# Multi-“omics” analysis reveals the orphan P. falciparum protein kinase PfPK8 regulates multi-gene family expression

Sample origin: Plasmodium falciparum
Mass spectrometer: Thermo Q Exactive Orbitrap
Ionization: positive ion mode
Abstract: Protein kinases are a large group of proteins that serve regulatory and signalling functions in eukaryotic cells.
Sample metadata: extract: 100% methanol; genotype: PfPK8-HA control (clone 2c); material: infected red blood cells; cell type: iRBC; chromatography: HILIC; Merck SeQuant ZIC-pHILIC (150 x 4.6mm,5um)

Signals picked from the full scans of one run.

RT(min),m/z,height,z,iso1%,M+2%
4.47,690.552,2.0e6,-,-,-
4.47,689.335,2.0e6,-,-,-
4.47,710.226,1.7e6,-,-,-
4.48,649.611,2.7e6,-,-,-
4.48,652.414,2.4e6,-,-,-
4.48,658.415,2.2e6,-,-,-
4.48,710.114,2.0e6,-,-,-
4.48,729.795,1.7e6,-,-,-
4.48,714.782,1.5e6,-,-,-
4.50,645.408,3.3e6,-,-,-
4.50,684.932,2.8e6,-,-,-
4.50,640.707,2.3e6,-,-,-
4.50,645.610,2.1e6,-,-,-
4.50,680.986,2.0e6,-,-,-
4.50,684.831,1.9e6,2,51,-
4.50,734.461,1.8e6,-,-,-
4.50,698.140,1.5e6,-,-,-
4.51,658.514,3.3e6,-,-,-
4.51,662.820,2.2e6,-,-,-
4.51,663.119,2.2e6,-,-,-
4.51,695.214,1.6e6,-,-,-
4.51,760.702,1.5e6,-,-,-
4.53,636.503,2.9e6,-,-,-
4.53,680.729,2.8e6,-,-,-
4.53,675.926,1.8e6,-,-,-
4.53,672.123,1.7e6,-,-,-
4.54,654.314,2.8e6,-,-,-
4.56,654.013,3.1e6,2,45,-
4.56,627.598,2.2e6,-,-,-
4.56,685.767,1.7e6,-,-,-
4.56,623.096,1.6e6,-,-,-
4.56,618.992,1.5e6,-,-,-
4.58,632.401,2.6e6,-,-,-
4.59,763.599,1.0e7,-,-,-
4.59,760.438,2.5e6,1,44,-
4.59,632.001,2.3e6,-,-,-
4.59,645.508,2.0e6,-,-,-
4.59,658.717,1.8e6,-,-,-
4.59,623.295,1.8e6,1,41,-
4.59,690.658,1.5e6,-,-,-
4.59,632.202,1.4e6,-,-,-
4.61,658.917,2.0e6,-,-,-
4.61,87.735,1.9e6,-,-,-
4.61,685.033,1.9e6,-,-,-
4.61,676.428,1.6e6,-,-,-
4.62,666.308,2.0e6,-,-,-
4.62,676.230,1.9e6,-,-,-
4.65,644.406,1.5e6,-,-,-
4.67,636.308,1.8e6,2,43,-
4.68,522.355,2.3e6,1,35,-
4.68,189.112,1.9e6,-,-,-
4.70,524.371,2.8e6,-,-,-
4.70,87.735,1.6e6,-,-,-
4.70,628.307,1.5e6,-,-,-
4.70,719.896,1.4e6,-,-,-
4.76,496.340,4.9e6,1,34,-
4.76,480.344,2.8e6,1,26,-
4.76,466.329,2.8e6,-,-,-
4.76,627.599,1.4e6,-,-,-
4.78,482.360,1.9e6,-,-,-
4.79,526.374,1.9e6,2,44,-
4.81,636.336,4.8e6,1,35,-
4.81,696.538,4.3e6,1,33,-
4.81,413.287,2.6e6,2,46,-
4.82,373.233,4.1e7,1,23,4
4.82,679.512,3.6e7,1,39,9
4.82,372.249,8.1e6,-,-,-
4.82,453.845,4.7e6,-,-,-
4.82,599.400,2.4e6,-,-,-
4.82,299.220,2.4e6,-,-,-
4.82,358.233,2.0e6,-,-,-
4.82,485.333,1.9e6,-,-,-
4.82,456.246,1.5e6,-,-,-
4.84,340.259,7.9e7,2,45,-
4.84,453.343,4.8e7,1,30,4
4.84,530.282,1.2e7,1,27,-
4.84,470.370,7.8e6,1,30,-
4.84,476.250,7.7e6,1,32,-
4.84,243.170,2.3e6,-,-,-
4.84,276.728,2.2e6,2,35,-
4.85,371.265,4.0e6,-,-,-
4.85,300.203,2.0e6,-,-,-
4.90,776.611,2.8e6,-,-,-
4.90,760.438,2.6e6,-,-,-
4.91,789.619,3.9e7,1,27,-
4.91,348.311,1.3e7,1,23,-
4.91,282.279,1.0e7,-,-,-
4.91,338.342,6.7e6,-,-,-
4.91,227.175,6.5e6,1,14,-
4.91,259.165,5.8e6,1,12,-
4.91,377.345,4.2e6,-,-,-
4.91,313.273,3.1e6,-,-,-
4.91,87.735,2.1e6,-,-,-
4.91,128.070,1.8e6,-,-,-
4.91,87.176,1.5e6,-,-,-
4.91,737.578,1.5e6,-,-,-
5.02,87.511,1.5e6,-,-,-
5.04,284.295,2.7e6,-,-,-
5.04,660.556,1.9e6,1,50,-
5.05,788.615,7.8e7,-,-,-
